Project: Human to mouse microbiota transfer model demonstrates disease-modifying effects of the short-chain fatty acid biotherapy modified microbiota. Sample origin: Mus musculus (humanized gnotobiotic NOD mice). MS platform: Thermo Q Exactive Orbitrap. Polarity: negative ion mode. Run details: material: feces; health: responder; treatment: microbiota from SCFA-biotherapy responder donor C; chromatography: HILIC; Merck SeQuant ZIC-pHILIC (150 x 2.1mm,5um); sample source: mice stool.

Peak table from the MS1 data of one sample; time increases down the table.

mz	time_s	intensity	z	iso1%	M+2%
135.056	609	3.4e5	-	-	-
301.056	609	2.4e5	-	-	-
218.066	610	9.1e5	-	-	-
388.121	610	3.2e5	-	-	-
304.614	610	2.5e5	-	-	-
278.096	610	2.4e5	-	-	-
305.116	610	4.6e5	-	-	-
141.019	610	4.4e5	-	-	-
309.120	610	4.1e5	-	-	-
153.067	610	3.3e5	-	-	-
199.072	610	2.7e5	-	-	-
276.073	610	2.6e5	-	-	-
157.013	611	2.2e6	-	-	-
219.013	611	3.6e5	-	-	-
350.135	611	2.9e5	-	-	-
333.109	611	2.5e5	-	-	-
259.045	611	2.5e5	-	-	-
230.066	612	1.1e6	-	-	-
197.005	612	4.5e5	-	-	-
172.025	612	4.5e5	-	-	-
209.047	612	2.7e5	-	-	-
273.038	613	8.9e5	-	-	-
303.157	613	5.1e5	-	-	-
385.092	613	3.6e5	-	-	-
306.098	614	5.6e5	-	-	-
112.051	614	3.7e5	-	-	-
539.140	614	3.6e5	-	-	-
288.082	614	2.6e5	-	-	-
249.061	615	2.8e6	-	-	-
228.099	615	2.2e6	-	-	-
235.082	615	2.2e6	-	-	-
220.072	615	1.0e6	-	-	-
100.040	615	4.1e5	-	-	-
245.114	615	3.7e5	-	-	-
154.014	615	2.8e5	-	-	-
193.050	615	2.7e5	-	-	-
151.040	616	2.1e6	1	10	23
110.036	616	1.5e6	-	-	-
273.182	616	7.5e5	-	-	-
282.121	616	5.9e5	-	-	-
290.124	616	5.8e5	-	-	-
196.072	616	5.4e5	-	-	-
257.114	616	3.8e5	-	-	-
433.113	616	3.3e5	-	-	-
384.140	616	3.0e5	-	-	-
195.032	616	2.8e5	-	-	-
213.007	617	2.7e6	-	-	-
195.066	617	4.3e5	-	-	-
319.103	617	4.0e5	-	-	-
292.082	617	3.3e5	-	-	-
187.025	617	2.8e5	-	-	-
201.040	618	1.6e6	-	-	-
248.065	618	5.9e5	-	-	-
210.088	618	3.4e5	-	-	-
176.046	619	8.5e5	-	-	-
307.130	619	8.3e5	-	-	-
570.135	619	4.6e5	-	-	-
367.150	619	2.7e5	-	-	-
155.082	620	3.4e5	-	-	-
212.000	620	3.1e5	-	-	-
328.151	620	2.8e5	-	-	-
160.033	620	2.5e5	-	-	-
239.067	620	1.5e6	-	-	-
245.030	620	5.6e5	-	-	-
246.088	620	5.1e5	-	-	-
227.013	620	3.5e5	-	-	-
380.094	620	3.4e5	-	-	-
214.018	620	2.6e5	-	-	-
204.077	620	2.6e5	-	-	-
307.084	621	8.2e5	-	-	-
326.111	621	3.4e5	-	-	-
288.056	621	2.5e5	-	-	-
363.142	622	8.3e5	-	-	-
153.030	622	3.6e5	-	-	-
294.084	622	3.3e5	-	-	-
284.044	623	1.0e6	-	-	-
514.325	623	5.6e5	-	-	-
253.130	623	5.1e5	-	-	-
173.010	623	3.6e5	-	-	-
251.023	623	2.8e5	-	-	-
174.041	623	2.5e5	-	-	-
271.082	624	1.6e6	-	-	-
89.024	624	1.2e6	-	-	-
265.093	624	5.8e5	-	-	-
215.075	624	4.0e5	-	-	-
258.076	624	3.6e5	-	-	-
346.113	624	3.1e5	-	-	-
309.018	624	2.8e5	-	-	-
320.077	625	1.7e6	-	-	-
157.050	625	1.4e6	-	-	-
289.165	625	4.1e5	-	-	-
381.076	625	3.5e5	-	-	-
156.030	625	2.5e5	-	-	-
297.109	626	1.6e6	-	-	-
246.098	626	1.6e6	-	-	-
317.124	626	8.2e5	-	-	-
767.145	626	6.9e5	-	-	-
275.103	626	5.3e5	-	-	-
321.108	626	4.3e5	-	-	-
384.073	626	4.2e5	-	-	-
293.087	626	3.6e5	-	-	-
176.093	626	3.3e5	-	-	-
258.146	626	2.6e5	-	-	-
225.124	626	2.4e5	-	-	-
91.040	627	2.6e6	-	-	-
159.535	627	5.5e5	-	-	-
192.087	627	4.3e5	-	-	-
108.045	627	4.2e5	-	-	-
457.156	627	3.5e5	-	-	-
431.118	627	3.1e5	-	-	-
147.045	627	2.8e5	-	-	-
348.129	627	2.8e5	-	-	-
677.340	627	2.5e5	-	-	-
465.234	628	5.5e5	-	-	-
120.050	628	5.4e5	-	-	-
338.110	628	5.3e5	-	-	-
487.305	628	4.6e5	-	-	-
273.097	628	4.5e5	-	-	-
288.085	628	3.9e5	-	-	-
202.108	628	3.9e5	-	-	-
232.114	628	3.6e5	-	-	-
94.030	628	3.5e5	-	-	-
177.022	628	3.2e5	-	-	-
141.056	628	3.1e5	-	-	-
355.150	628	3.0e5	-	-	-
383.069	629	2.6e6	-	-	-
331.012	629	1.2e6	-	-	-
152.035	629	1.1e6	-	-	-
191.012	629	8.7e5	-	-	-
177.077	629	5.5e5	-	-	-
276.108	629	4.8e5	-	-	-
537.123	629	4.5e5	-	-	-
195.039	629	2.8e5	-	-	-
396.188	630	1.3e6	1	20	-
242.113	630	1.0e6	-	-	-
255.043	630	6.1e5	-	-	-
263.066	630	5.2e5	-	-	-
302.124	630	2.6e5	-	-	-
414.140	630	2.5e5	-	-	-
205.035	630	2.5e6	-	-	-
155.035	630	1.0e6	-	-	-
173.045	630	9.1e5	-	-	-
134.049	630	8.9e5	-	-	-
150.056	630	5.5e5	-	-	-
186.041	630	4.9e5	-	-	-
162.049	630	4.2e5	-	-	-
334.114	630	3.9e5	-	-	-
129.019	630	3.8e5	-	-	-
321.081	630	3.7e5	-	-	-
218.112	630	3.5e5	-	-	-
150.017	630	3.3e5	-	-	-
140.035	630	3.0e5	-	-	-
478.112	630	2.8e5	-	-	-
283.094	631	1.9e6	-	-	-
181.572	631	8.5e5	-	-	-
527.160	631	7.9e5	1	30	-
287.102	631	7.0e5	-	-	-
367.114	631	3.7e5	-	-	-
208.072	631	3.3e5	-	-	-
339.155	631	3.1e5	-	-	-
359.145	631	2.4e5	-	-	-
94.980	632	2.1e6	-	-	-
166.054	632	1.4e6	-	-	-
383.571	632	1.0e6	-	-	-
307.103	632	6.1e5	-	-	-
335.134	632	5.4e5	-	-	-
207.992	632	4.8e5	-	-	-
191.020	632	4.5e5	-	-	-
403.123	632	3.4e5	-	-	-
358.114	632	3.0e5	-	-	-
314.088	632	2.9e5	-	-	-
364.151	633	3.0e6	1	20	-
184.061	633	2.4e6	1	10	-
228.931	633	7.4e5	-	-	-
180.044	633	6.4e5	-	-	-
213.040	633	3.4e5	-	-	-
174.060	633	3.0e5	-	-	-
323.098	634	2.9e6	-	-	-
127.040	634	1.4e6	-	-	-
248.017	634	5.7e5	-	-	-
399.151	634	5.7e5	-	-	-
356.146	634	5.3e5	-	-	-
274.046	634	5.0e5	-	-	-
253.102	634	4.1e5	-	-	-
330.119	634	3.3e5	-	-	-
184.033	634	3.2e5	-	-	-
278.090	634	3.0e5	-	-	-
309.059	634	3.0e5	-	-	-
455.177	634	2.8e5	-	-	-
251.056	634	2.8e5	-	-	-
227.103	634	2.6e5	-	-	-
123.032	634	2.5e5	-	-	-
370.059	635	5.5e5	-	-	-
284.125	635	4.1e5	-	-	-
318.119	635	3.1e5	-	-	-
317.085	635	2.7e5	-	-	-
332.016	635	2.6e5	-	-	-
204.051	636	2.4e6	-	-	-
161.033	636	8.6e5	-	-	-
260.113	636	7.1e5	-	-	-
